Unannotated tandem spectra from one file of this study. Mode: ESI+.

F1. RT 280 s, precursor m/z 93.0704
51.0137 32
53.0299 2
65.0283 6
66.0365 3
77.0277 100
78.0357 3
91.0428 21

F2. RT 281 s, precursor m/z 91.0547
41.0344 7
51.0183 5
63.0176 8
65.0333 100
81.9303 1

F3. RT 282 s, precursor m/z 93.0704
41.0342 3
51.0183 35
53.0342 2
65.0329 6
66.0402 2
77.0326 100
78.0407 3
91.0479 23

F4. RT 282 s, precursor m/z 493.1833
120.0739 37
149.0518 1
152.0632 13
166.0792 100
167.0823 5

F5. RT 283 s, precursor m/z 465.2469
84.0759 5
120.0760 30
129.0976 10
130.0815 5
147.1077 28
172.0667 21
291.1401 5
294.1757 14
302.1106 7
319.1347 19
351.1983 11
430.2054 7
448.2156 26
465.2417 100

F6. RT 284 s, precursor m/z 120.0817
42.0312 3
51.0200 3
65.0352 1
77.0351 56
91.0504 19
93.0658 7
102.0422 2
103.0504 100
118.0607 2

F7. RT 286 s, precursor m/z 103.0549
51.0213 17
77.0366 100
103.0517 14

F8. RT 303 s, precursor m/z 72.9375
42.0339 7
42.9989 2
43.0302 4
44.0493 2
44.9931 9
53.0378 3
55.0549 17
55.9345 71
56.0499 20
56.1471 1
57.0578 19
72.9373 100

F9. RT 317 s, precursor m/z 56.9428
40.0248 5
41.0241 9
42.0339 14
56.9423 100

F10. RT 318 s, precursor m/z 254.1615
70.0651 4
80.0481 3
98.0601 10
111.9845 3
125.0694 6
125.0794 4
132.9954 7
148.9904 27
167.1192 12
191.0848 3
194.1297 7
195.1128 100
212.9522 5
254.1599 23

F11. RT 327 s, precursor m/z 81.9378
40.9870 35
52.9402 17
54.0340 100
54.0564 4
67.0429 28
80.0517 17

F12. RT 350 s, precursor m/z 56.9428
42.0107 6
56.9419 100

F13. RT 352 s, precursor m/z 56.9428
42.0341 25
56.9426 100

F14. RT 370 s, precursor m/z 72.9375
42.0347 11
43.0175 4
44.0511 4
53.2745 1
55.0553 2
55.9350 91
55.9569 5
56.0494 3
56.1651 1
56.4122 1
56.9635 2
57.0576 9
58.0618 3
72.9377 100

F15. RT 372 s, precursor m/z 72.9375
44.0495 5
44.9965 6
45.0155 3
55.0537 7
55.9350 100
55.9564 9
56.0493 12
57.0581 12
58.0549 4
72.9376 99

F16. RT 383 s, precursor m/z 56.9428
42.0087 6
42.0336 20
56.9415 100

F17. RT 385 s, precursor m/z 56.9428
41.0258 10
42.0337 17
43.0172 6
56.9424 100

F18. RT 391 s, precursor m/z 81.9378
40.9869 56
41.0397 100
54.0318 12
55.0554 88
67.0423 16

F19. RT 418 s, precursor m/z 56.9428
42.0351 19
56.9425 100

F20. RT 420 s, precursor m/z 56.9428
41.0263 17
42.0350 28
56.9426 100

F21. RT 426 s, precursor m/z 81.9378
40.9874 100
41.0109 3
55.0554 16
67.0418 20

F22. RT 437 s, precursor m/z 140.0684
41.0403 24
51.9384 27
54.9470 98
80.0562 10
81.0526 10
82.0194 17
83.0059 12
83.9300 70
95.9721 44
96.0779 100
98.9347 18
100.0317 15
107.9767 16
140.0684 29

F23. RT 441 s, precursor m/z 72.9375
42.0349 1
43.0197 13
44.9909 7
54.0417 5
55.0550 5
55.9346 76
56.0501 7
56.0582 4
56.2542 1
57.0561 5
72.9374 100

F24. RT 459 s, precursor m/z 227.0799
56.9422 25
57.9429 49
70.9577 73
71.9584 60
82.9796 16
83.9588 20
97.9691 100
98.9706 68
111.9927 32
112.9857 18
142.0873 16
145.1028 26
169.0146 23
198.9706 18

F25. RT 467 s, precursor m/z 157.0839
43.0124 39
44.9921 45
51.9405 37
52.9480 87
55.9570 56
68.9432 30
70.9567 24
72.9370 100
72.9583 29
72.9855 36
87.0014 56
96.9381 49
112.9918 25
130.0638 54

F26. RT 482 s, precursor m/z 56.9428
40.0268 10
54.9058 2
54.9370 5
56.9425 100

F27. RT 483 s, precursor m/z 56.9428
54.0352 17
56.9423 100

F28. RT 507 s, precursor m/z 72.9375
42.0345 5
44.0494 2
44.9960 4
45.0312 1
55.0545 3
55.9346 99
55.9557 5
56.0576 4
56.9652 4
57.0567 13
72.9372 100

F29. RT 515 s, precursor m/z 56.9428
41.0383 11
42.0334 3
55.0405 7
56.9419 100

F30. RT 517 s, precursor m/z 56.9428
41.0383 9
42.0341 22
56.9412 100

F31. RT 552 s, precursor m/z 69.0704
40.0254 1
41.0390 100
42.0335 3
43.0539 2
53.0371 1
54.0474 1

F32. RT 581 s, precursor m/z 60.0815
42.0338 1
43.0177 5
44.0502 100
45.0579 28
60.0811 14

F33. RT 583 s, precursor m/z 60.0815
42.0339 2
43.0183 7
43.0269 3
44.0500 100
45.0576 28
60.0811 17

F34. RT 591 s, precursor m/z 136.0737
51.0718 8
53.9413 19
65.9818 15
70.9410 36
71.9299 47
79.9437 87
81.0531 24
91.0536 90
94.9960 10
117.0563 30
119.0342 38
119.0481 19
120.0780 39
121.0877 100

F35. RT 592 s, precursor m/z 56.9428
42.0343 5
56.9416 100

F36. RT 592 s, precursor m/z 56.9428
42.0347 22
56.9422 100

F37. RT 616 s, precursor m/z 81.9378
40.9869 91
41.0387 23
53.0402 100
54.0351 20

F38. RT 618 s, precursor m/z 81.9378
55.0547 67
80.0572 100
80.0784 9

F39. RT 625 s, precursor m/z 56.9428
41.0387 6
42.0333 16
54.0333 4
56.9420 100

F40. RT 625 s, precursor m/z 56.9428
40.0244 4
42.0335 7
56.9427 100

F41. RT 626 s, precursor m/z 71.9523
42.0338 35
44.0503 26
53.0399 2
55.0542 69
55.9559 5
56.0498 45
56.0768 1
56.0929 3
56.9639 7
57.0574 100
57.0867 1
57.5105 2
71.9511 81

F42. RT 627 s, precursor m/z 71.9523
40.1601 3
40.2108 3
42.0343 100
44.0497 29
44.0569 16
53.0384 8
55.0542 29
55.2775 4
55.9344 24
56.0497 36
56.2827 1
57.0581 86
71.9515 98

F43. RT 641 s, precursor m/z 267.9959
57.0706 1
70.0645 1
138.9449 1
147.0113 20
147.9832 26
159.9951 1
163.0062 100
164.0087 2
226.9680 9

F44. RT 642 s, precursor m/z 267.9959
51.9399 1
56.9652 2
96.0896 1
147.0119 23
147.9824 24
163.0063 100
163.0650 1
167.8645 1
178.0112 1
226.9686 4
227.0283 1
227.9738 1

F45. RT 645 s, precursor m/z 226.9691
56.9648 6
57.9433 2
72.9361 3
84.9589 2
96.0809 5
119.9179 6
120.9932 3
147.0112 90
147.9825 86
163.0066 100
170.8636 3
180.8990 5
180.9743 1
190.9361 3

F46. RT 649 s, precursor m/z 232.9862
70.0631 19
81.0704 29
95.0610 13
125.9327 22
139.0211 12
151.0120 17
153.0265 48
163.0723 23
163.9675 21
168.8680 67
169.0221 100
200.9239 26
201.8618 24
232.9843 91

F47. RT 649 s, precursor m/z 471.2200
74.0957 20
133.0556 27
178.0577 22
184.0697 37
197.1259 41
207.9798 27
225.1193 45
230.0758 58
247.1002 100
248.1342 29
365.8027 18
399.2303 21
409.1731 32
413.7977 19

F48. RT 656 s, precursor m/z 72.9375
42.0349 6
44.9925 6
45.0154 2
53.0384 2
55.0545 13
55.9346 100
56.0492 6
56.2647 1
57.0574 5
72.9373 77

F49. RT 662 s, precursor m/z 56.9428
42.0118 8
42.0329 17
56.9426 100

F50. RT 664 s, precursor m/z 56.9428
42.0337 31
56.9419 100

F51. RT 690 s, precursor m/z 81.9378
40.9865 29
54.0341 17
55.0557 100
55.0788 6
67.0425 5

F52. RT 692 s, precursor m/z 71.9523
40.2991 2
42.0345 60
42.1903 2
43.0417 5
43.9528 11
44.0502 32
53.0386 6
55.0543 67
55.1720 2
55.9566 12
56.0497 46
56.3794 3
57.0575 100
71.9518 53

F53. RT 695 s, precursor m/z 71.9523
42.0345 36
42.1321 2
44.0511 42
44.0758 2
53.0390 9
55.0551 100
55.9341 11
56.0497 83
57.0576 71
57.7007 2
71.9526 89

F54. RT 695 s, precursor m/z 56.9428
42.0347 6
54.0334 6
56.9425 100

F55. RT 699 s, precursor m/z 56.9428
41.0263 3
56.9425 100

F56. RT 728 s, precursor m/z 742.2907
277.1169 19
320.1240 14
325.1151 14
361.1382 14
382.1594 32
472.1815 13
483.2067 11
490.1917 36
508.2037 39
601.2208 17
619.2305 19
637.2457 60
724.2704 12
742.2930 100

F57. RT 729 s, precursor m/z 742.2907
120.0792 15
249.1203 20
318.1391 13
325.1211 15
343.1255 23
382.1650 17
465.1396 18
490.1924 49
508.2024 45
601.2282 13
619.2388 25
637.2440 27
724.2804 36
742.2838 100

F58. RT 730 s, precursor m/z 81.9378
40.9871 20
41.0379 35
49.9448 52
54.0349 100
55.9356 17
67.9520 19
80.0518 69

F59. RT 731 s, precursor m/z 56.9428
42.0360 5
56.9427 100

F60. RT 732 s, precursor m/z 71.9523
40.2174 2
42.0340 57
43.9525 6
44.0503 30
55.0546 43
55.9344 28
55.9582 26
56.0497 43
56.1351 6
57.0576 100
57.4963 1
57.8671 2
71.9523 81

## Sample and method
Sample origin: Homo sapiens
MS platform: 6545 Q-TOF LC/MS
Dose: 10 uL injection
Title: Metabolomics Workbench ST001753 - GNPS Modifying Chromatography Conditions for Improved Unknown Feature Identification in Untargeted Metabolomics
